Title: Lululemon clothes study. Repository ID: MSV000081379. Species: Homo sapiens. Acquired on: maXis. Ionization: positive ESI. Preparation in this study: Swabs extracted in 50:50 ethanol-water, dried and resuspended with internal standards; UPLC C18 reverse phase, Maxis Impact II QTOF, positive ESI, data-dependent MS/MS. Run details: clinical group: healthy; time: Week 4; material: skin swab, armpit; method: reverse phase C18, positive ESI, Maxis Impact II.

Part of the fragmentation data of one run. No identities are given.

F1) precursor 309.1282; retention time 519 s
strong (>30%): 309.129
medium (5-30%): 152.152 307.151
weak (<5%): 106.072 119.958 162.908 181.096 197.076 247.096 267.889 307.176

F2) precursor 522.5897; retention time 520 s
strong (>30%): 87.043 99.078 147.052 158.967 191.897 208.910 271.168 308.290 322.243 354.267 423.346 447.264 449.228 474.321

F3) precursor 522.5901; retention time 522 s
strong (>30%): 522.598
medium (5-30%): 136.976 179.142 190.901 221.088 260.856 286.803 298.354 299.356 350.335 371.124 424.711 504.674 520.368

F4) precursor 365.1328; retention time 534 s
strong (>30%): 365.133
medium (5-30%): 80.948 239.186 249.068 293.120 295.115 320.828 363.175 363.209

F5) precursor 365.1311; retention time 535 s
strong (>30%): 365.135
medium (5-30%): 80.950 82.951 107.051 126.134 135.081 169.089 192.941 243.109 298.977 345.177 348.173 363.142 363.237

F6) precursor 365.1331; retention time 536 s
strong (>30%): 365.138
medium (5-30%): 129.088 139.111 184.889 225.107 263.927 276.815 311.242 349.218 363.173 363.242

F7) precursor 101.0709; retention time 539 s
strong (>30%): 101.072
medium (5-30%): 101.182

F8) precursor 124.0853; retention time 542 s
strong (>30%): 124.087
medium (5-30%): 106.021

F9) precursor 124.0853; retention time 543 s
strong (>30%): 124.088
medium (5-30%): 123.049 123.094 123.967 124.035 124.122

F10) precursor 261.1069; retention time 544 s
strong (>30%): 261.109
medium (5-30%): 113.061 175.156 228.162 231.904

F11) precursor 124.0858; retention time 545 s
strong (>30%): 124.087
medium (5-30%): 123.091 124.035 124.118

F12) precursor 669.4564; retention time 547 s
strong (>30%): 173.154 174.063 195.091 231.204 232.110 233.185 301.720 302.776 445.286 479.461 636.437 666.203 666.434 667.492

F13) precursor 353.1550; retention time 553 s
strong (>30%): 173.153 317.208 333.155 351.179 351.217
medium (5-30%): 351.138

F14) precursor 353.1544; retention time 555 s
strong (>30%): 353.158
medium (5-30%): 307.246 309.099 316.085 332.897 334.971 336.285 351.167 351.220

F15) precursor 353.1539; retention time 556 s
strong (>30%): 353.157
medium (5-30%): 90.977 100.111 116.068 122.102 216.919 219.990 251.153 276.867 287.184 307.197 351.219

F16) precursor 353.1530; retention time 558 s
strong (>30%): 353.156
medium (5-30%): 86.059 128.080 284.812 307.133 315.057 349.704 351.117 351.212

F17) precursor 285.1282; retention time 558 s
strong (>30%): 249.147 285.132
medium (5-30%): 107.967 162.027 212.131 226.968 228.149 243.881 261.872 269.131

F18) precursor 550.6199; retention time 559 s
strong (>30%): 550.628
medium (5-30%): 145.087 239.041 242.279 287.170 298.336 327.197 327.378 367.159 383.022 533.491 536.978 547.309 547.384

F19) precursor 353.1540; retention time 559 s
strong (>30%): 353.154
medium (5-30%): 103.076 173.150 190.902 267.100 283.819 285.129 324.989 329.981 334.802 335.284 337.230 351.169 351.214

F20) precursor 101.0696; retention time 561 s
strong (>30%): 101.071
medium (5-30%): 100.077 101.098

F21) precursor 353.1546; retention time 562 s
strong (>30%): 353.156
medium (5-30%): 195.118 215.138 235.040 249.115 270.276 285.072 287.160 309.234 337.226 340.669 351.171 351.186 351.214

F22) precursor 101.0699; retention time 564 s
strong (>30%): 101.071
medium (5-30%): 101.148

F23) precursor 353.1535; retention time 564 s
strong (>30%): 351.207 353.157
medium (5-30%): 213.118 216.920 246.220 333.194 336.280 336.971 350.979 351.182
weak (<5%): 149.907

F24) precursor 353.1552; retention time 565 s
strong (>30%): 353.156
medium (5-30%): 130.096 173.158 226.947 231.197 267.123 270.833 351.217
weak (<5%): 240.053

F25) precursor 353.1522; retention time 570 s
strong (>30%): 157.084 173.148 284.914 285.897 333.202 351.175 351.217
medium (5-30%): 344.019

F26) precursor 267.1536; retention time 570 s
strong (>30%): 267.153
medium (5-30%): 249.150 249.201 265.151

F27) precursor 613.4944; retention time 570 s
strong (>30%): 117.093 133.086 175.130 193.140 264.147 287.184 337.106 349.258 417.087 442.936 494.933 611.426 611.488 611.915

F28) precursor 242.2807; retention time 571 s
strong (>30%): 242.284
weak (<5%): 117.025

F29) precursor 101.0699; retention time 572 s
strong (>30%): 101.071
medium (5-30%): 99.245

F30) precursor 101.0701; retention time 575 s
strong (>30%): 101.070
medium (5-30%): 100.702 101.000 101.116

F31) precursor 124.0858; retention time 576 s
strong (>30%): 123.091 124.088
medium (5-30%): 123.951 124.034

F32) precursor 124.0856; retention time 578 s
strong (>30%): 124.087
medium (5-30%): 84.043

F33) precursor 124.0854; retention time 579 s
strong (>30%): 124.086
medium (5-30%): 122.863 123.094 124.112

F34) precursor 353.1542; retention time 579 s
strong (>30%): 351.217 353.158
medium (5-30%): 116.117 159.966 175.119 284.918 297.152 334.210
weak (<5%): 284.102 342.146

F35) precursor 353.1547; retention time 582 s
strong (>30%): 351.215 353.159
medium (5-30%): 231.077 247.106 251.120 295.232 309.159 317.226 333.210 351.185
weak (<5%): 291.746

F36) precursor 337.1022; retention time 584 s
strong (>30%): 337.105
medium (5-30%): 80.948 151.098 321.065 321.268 335.228
weak (<5%): 187.113 233.116 268.783 335.185

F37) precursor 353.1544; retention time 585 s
strong (>30%): 353.158
medium (5-30%): 80.975 135.930 175.137 214.978 247.121 254.089 297.066 333.206 335.231 336.329 351.040 351.183 351.219

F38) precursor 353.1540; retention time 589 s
strong (>30%): 351.213 353.157
medium (5-30%): 93.000 101.059 124.091 226.949 227.066 294.221 307.156 333.210 337.230 348.913 351.186

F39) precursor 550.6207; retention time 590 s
strong (>30%): 81.027 258.162 266.848 269.277 282.283 298.369 337.104 355.105 371.106 485.403 515.453 547.304 548.334 548.623

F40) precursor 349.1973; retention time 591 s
strong (>30%): 107.010 113.064 157.133 235.146 349.198

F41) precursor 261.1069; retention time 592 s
strong (>30%): 90.968 99.078 161.959

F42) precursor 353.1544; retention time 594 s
strong (>30%): 351.216 353.158
medium (5-30%): 103.072 216.901 284.169 297.207 330.931 335.176 336.990 351.253

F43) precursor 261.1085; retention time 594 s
strong (>30%): 168.078 213.151

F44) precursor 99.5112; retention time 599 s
strong (>30%): 78.998 79.017 88.008 88.022 97.008 97.027 97.953 98.001
medium (5-30%): 76.920 76.939 92.944
